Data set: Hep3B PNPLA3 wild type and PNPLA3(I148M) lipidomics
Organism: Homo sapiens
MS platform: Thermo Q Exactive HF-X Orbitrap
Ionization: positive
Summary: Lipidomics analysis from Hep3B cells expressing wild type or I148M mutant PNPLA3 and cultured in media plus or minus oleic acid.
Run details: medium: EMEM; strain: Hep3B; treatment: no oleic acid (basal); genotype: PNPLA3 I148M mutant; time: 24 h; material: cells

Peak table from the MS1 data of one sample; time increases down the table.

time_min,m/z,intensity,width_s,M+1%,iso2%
14.95,1156.769,1.8e6,7,64,28
14.95,1151.813,1.7e6,7,69,25
14.95,271.151,8.9e5,26,-,-
14.95,632.597,7.0e5,6,55,-
14.97,868.606,1.4e6,16,54,21
14.97,762.655,9.9e5,21,-,-
14.97,831.694,7.7e5,18,43,-
14.98,693.543,4.5e6,7,47,9
14.98,688.587,4.3e6,7,50,13
14.98,709.517,1.6e6,7,51,19
14.98,708.609,7.9e5,32,36,-
14.98,671.561,7.7e5,7,47,-
14.98,747.665,5.0e5,9,-,-
15.00,729.661,2.2e6,29,-,-
15.01,745.656,4.5e6,25,-,-
15.01,723.601,3.8e6,29,-,-
15.01,761.651,2.3e6,20,-,-
15.01,1027.913,1.1e6,29,-,-
15.01,818.647,6.6e5,6,43,-
15.03,735.532,1.4e6,6,47,-
15.03,796.665,1.2e6,7,41,-
15.03,799.603,9.2e5,12,-,-
15.03,828.691,8.1e5,8,58,-
15.03,794.567,6.9e5,6,39,-
15.03,739.571,5.8e5,22,43,-
15.03,725.607,5.6e5,29,-,-
15.05,714.603,3.8e6,6,50,14
15.05,719.558,3.4e6,6,54,13
15.05,818.590,2.7e6,21,58,-
15.05,821.651,1.4e6,11,-,-
15.05,1484.919,9.1e5,8,97,48
15.05,697.577,5.7e5,8,57,-
15.05,631.566,5.2e5,8,35,-
15.05,800.618,4.7e5,10,-,-
15.06,822.636,2.1e6,22,57,-
15.09,1337.867,1.4e6,6,83,43
15.09,1354.894,9.6e5,6,76,40
15.09,681.484,7.8e5,19,-,-
15.09,829.682,5.6e5,8,65,-
15.11,804.590,5.6e6,7,62,20
15.11,1303.823,5.5e5,5,94,-
15.12,1281.841,4.5e6,6,67,28
15.12,1150.783,2.0e6,6,68,31
15.12,1175.977,9.4e5,6,75,38
15.14,607.470,5.8e6,7,42,11
15.14,1155.047,5.5e6,5,83,31
15.14,569.514,1.2e6,7,39,-
15.14,1201.993,1.2e6,8,87,43
15.14,369.351,7.4e5,27,-,-
15.15,1130.753,1.6e6,7,80,32
15.15,658.510,1.5e6,380,-,-
15.15,723.510,9.0e5,16,50,-
15.15,848.615,7.9e5,7,57,-
15.15,653.466,6.2e5,7,-,-
15.17,1125.798,3.1e6,5,64,23
15.17,570.457,2.0e6,397,-,-
15.17,680.481,1.7e6,16,-,-
15.17,600.468,1.1e6,300,-,-
15.17,1090.761,7.4e5,7,94,-
15.18,1207.078,5.6e6,8,86,40
15.18,595.529,2.3e6,8,47,13
15.18,688.587,1.4e6,7,-,-
15.18,604.602,9.5e5,6,-,-
15.20,663.453,3.0e6,81,47,-
15.20,679.481,8.7e5,9,-,-
15.20,265.252,6.6e5,9,-,-
15.20,760.642,4.7e5,6,-,-
15.21,1233.094,3.1e6,5,83,42
15.21,621.545,1.8e6,7,41,-
15.21,1228.008,9.9e5,8,90,53
15.21,367.320,6.8e5,7,-,-
15.21,246.243,5.7e5,50,-,-
15.23,659.501,5.8e6,7,42,13
15.23,846.638,1.4e6,19,62,-
15.23,1259.109,8.1e5,6,86,-
15.23,1254.023,7.9e5,5,75,37
15.24,1264.063,3.0e6,6,64,27
15.24,274.274,2.7e6,335,-,-
15.24,770.650,1.2e6,7,67,-
15.24,713.655,5.3e5,51,-,-
15.26,1288.066,2.0e6,5,83,38
15.26,1262.050,1.9e6,6,69,-
15.26,972.735,1.7e6,7,76,17
15.26,361.274,1.3e6,6,25,-
15.28,341.305,5.6e6,6,24,-
15.28,645.544,4.3e6,6,38,9
15.28,798.600,4.0e6,7,51,-
15.28,627.533,5.9e5,8,46,-
15.28,287.237,5.3e5,6,-,-
15.29,824.615,4.5e6,8,54,19
15.29,828.647,2.6e6,23,50,14
15.29,836.616,1.6e6,8,56,-
15.29,1312.066,1.2e6,4,90,51
15.29,668.617,1.1e6,63,-,-
15.29,689.588,8.5e5,17,37,-
15.29,311.258,6.5e5,12,-,-
15.31,730.574,1.8e6,8,48,-
15.31,552.571,1.7e6,7,43,-
15.31,825.687,1.5e6,21,-,-
15.31,890.663,8.3e5,20,69,-
